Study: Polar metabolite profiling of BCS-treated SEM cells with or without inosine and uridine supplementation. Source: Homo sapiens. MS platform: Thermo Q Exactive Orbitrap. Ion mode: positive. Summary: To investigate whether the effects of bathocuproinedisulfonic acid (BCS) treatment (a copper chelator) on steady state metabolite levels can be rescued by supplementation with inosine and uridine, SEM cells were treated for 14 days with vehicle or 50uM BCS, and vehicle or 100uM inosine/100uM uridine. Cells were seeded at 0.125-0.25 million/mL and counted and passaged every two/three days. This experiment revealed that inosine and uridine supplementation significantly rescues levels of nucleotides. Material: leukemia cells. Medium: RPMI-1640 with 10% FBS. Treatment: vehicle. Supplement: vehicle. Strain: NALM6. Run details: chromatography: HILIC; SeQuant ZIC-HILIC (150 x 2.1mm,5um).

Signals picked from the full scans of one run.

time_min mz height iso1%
0.09 538.164 9.3e4 -
0.09 158.118 9.0e4 -
0.11 239.106 8.9e4 -
0.13 647.643 1.2e5 -
0.13 221.096 1.0e5 -
0.13 331.169 1.0e5 -
0.13 73.716 8.3e4 -
0.13 223.112 7.5e4 -
0.15 538.195 3.0e5 -
0.15 680.433 1.0e5 -
0.17 155.045 9.0e4 -
0.19 287.090 7.7e4 -
0.21 312.182 1.2e5 -
0.21 489.361 8.9e4 -
0.21 468.389 7.2e4 -
0.21 117.102 5.6e4 -
0.23 751.408 1.1e5 -
0.23 404.121 1.0e5 -
0.23 267.195 8.6e4 -
0.23 469.328 6.9e4 -
0.25 752.404 1.0e5 -
0.25 445.177 7.0e4 -
0.27 272.098 1.9e5 -
0.27 252.101 1.0e5 -
0.27 234.091 9.5e4 -
0.27 237.232 5.2e4 -
0.29 549.507 4.1e5 -
0.29 167.154 1.7e5 -
0.29 299.073 1.4e5 -
0.29 223.217 1.1e5 -
0.29 119.081 8.7e4 -
0.29 153.139 7.5e4 -
0.31 139.123 2.1e5 -
0.31 271.115 1.5e5 -
0.31 475.414 9.6e4 -
0.31 127.050 7.4e4 -
0.31 123.117 6.7e4 -
0.33 267.083 4.5e5 -
0.33 195.186 1.5e5 -
0.33 395.995 8.9e4 -
0.33 341.360 6.1e4 -
0.33 666.463 5.4e4 -
0.35 191.164 7.5e4 -
0.35 416.264 5.3e4 -
0.35 115.075 5.3e4 -
0.37 249.185 5.7e4 -
0.41 98.071 3.2e5 -
0.41 156.081 2.6e5 -
0.41 682.421 8.9e4 -
0.41 268.087 6.7e4 -
0.41 90.091 5.7e4 -
0.41 576.534 5.6e4 -
0.41 165.018 5.4e4 -
0.43 145.076 2.3e5 -
0.43 122.071 9.5e4 -
0.43 216.159 7.8e4 -
0.43 125.096 5.7e4 -
0.45 330.336 2.7e5 20
0.45 184.112 1.1e5 -
0.45 550.510 9.0e4 -
0.45 648.518 8.4e4 -
0.45 239.128 8.1e4 -
0.45 261.121 7.6e4 -
0.45 211.133 6.1e4 -
0.45 648.506 5.1e4 -
0.45 165.127 4.9e4 -
0.47 246.242 4.2e5 15
0.47 620.490 1.3e5 -
0.47 173.201 8.0e4 -
0.47 367.132 7.6e4 -
0.47 182.118 6.4e4 -
0.47 211.097 4.9e4 -
0.49 218.211 2.8e5 -
0.51 71.086 7.3e4 -
0.51 647.384 5.6e4 -
0.51 141.066 5.0e4 -
0.53 358.367 5.5e5 22
0.53 277.179 5.6e4 -
0.53 476.329 5.3e4 -
0.55 72.050 4.4e5 -
0.55 179.143 6.8e4 -
0.55 343.154 6.5e4 -
0.55 392.313 6.5e4 -
0.55 386.326 5.4e4 -
0.55 179.107 5.2e4 -
0.57 338.157 6.3e4 -
0.57 686.437 5.9e4 -
0.57 172.116 5.6e4 -
0.57 683.417 5.4e4 -
0.59 146.165 7.9e4 -
0.59 398.178 6.4e4 -
0.59 651.471 6.0e4 -
0.59 445.335 5.2e4 -
0.59 287.090 4.9e4 -
0.61 263.081 2.3e5 -
0.61 384.310 7.6e4 -
0.61 243.207 7.1e4 -
0.61 81.070 6.2e4 -
0.61 658.509 6.1e4 -
0.61 360.323 4.5e4 -
0.65 144.138 5.9e4 -
0.65 193.122 5.0e4 -
0.65 367.269 4.5e4 -
0.67 533.388 8.7e4 -
0.67 295.154 7.1e4 -
0.69 380.336 8.9e4 -
0.69 326.305 5.9e4 -
0.69 701.408 5.2e4 -
0.69 227.200 5.0e4 -
0.69 322.910 4.9e4 -
0.71 98.071 3.5e5 -
0.71 619.525 7.2e4 -
0.71 195.138 6.6e4 -
0.71 355.224 5.2e4 -
0.71 212.201 5.1e4 -
0.73 251.000 9.2e4 -
0.73 299.257 7.0e4 -
0.73 437.373 5.5e4 -
0.73 136.076 4.6e4 -
0.75 237.164 6.4e4 -
0.75 249.185 5.1e4 -
0.77 85.076 6.6e5 -
0.77 302.244 4.7e4 -
0.79 152.071 6.0e4 -
0.79 225.148 5.1e4 -
0.79 257.149 4.9e4 -
0.81 198.113 4.8e4 -
0.81 171.102 4.7e4 -
0.83 133.079 6.5e4 -
0.83 144.927 5.6e4 -
0.83 228.159 5.1e4 -
0.83 211.079 4.9e4 -
0.85 252.158 6.2e4 -
0.85 117.102 5.5e4 -
0.87 393.290 7.1e4 -
0.87 537.536 5.9e4 -
0.87 197.117 5.8e4 -
0.87 243.206 5.3e4 -
0.89 343.187 7.2e4 -
0.89 747.608 5.9e4 -
0.89 125.096 5.7e4 -
0.89 338.320 5.2e4 -
0.93 241.154 9.5e4 -
0.93 172.170 6.0e4 -
0.95 298.127 5.5e4 -
0.95 196.126 5.5e4 -
0.95 354.227 4.5e4 -
0.97 85.076 4.9e5 -
0.97 165.018 6.6e4 -
0.97 188.176 5.1e4 -
0.97 71.085 4.8e4 -
0.99 89.060 6.4e4 -
0.99 100.076 6.2e4 -
0.99 193.122 5.5e4 -
0.99 167.034 5.1e4 -
0.99 244.933 4.6e4 -
0.99 436.342 4.5e4 -
0.99 782.566 4.5e4 -
1.01 370.279 6.9e4 -
1.01 648.506 6.3e4 -
1.01 160.097 5.9e4 -
1.01 229.143 5.4e4 -
1.01 784.582 5.0e4 -
1.01 140.034 5.0e4 -
1.01 235.169 4.5e4 -
1.01 483.409 4.5e4 -
1.03 179.143 6.3e4 -
1.03 200.201 6.1e4 -
1.03 302.243 5.2e4 -
1.03 277.179 5.0e4 -
1.03 214.144 4.5e4 -
1.05 186.112 6.8e4 -
1.05 223.096 6.3e4 -
1.05 174.112 5.1e4 -
1.05 211.079 4.9e4 -
1.07 72.162 9.0e4 -
1.07 156.077 7.3e4 -
1.07 354.248 6.2e4 -
1.07 445.978 5.1e4 -
1.07 152.107 4.9e4 -
1.09 98.071 3.1e5 -
1.09 343.154 6.4e4 -
1.09 197.117 5.5e4 -
1.09 222.112 5.4e4 -
1.09 198.113 5.2e4 -
1.09 476.328 5.0e4 -
1.09 136.076 4.7e4 -
1.11 127.112 6.9e4 -
1.11 172.116 6.0e4 -
1.11 358.201 5.7e4 -
1.11 228.123 5.4e4 -
1.13 254.121 6.3e4 -
1.13 71.086 6.0e4 -
1.13 194.154 5.8e4 -
1.13 294.227 5.4e4 -
1.13 720.588 5.3e4 -
1.15 156.102 1.1e5 -
1.15 130.086 7.1e4 -
1.15 512.415 6.8e4 -
1.15 211.133 6.6e4 -
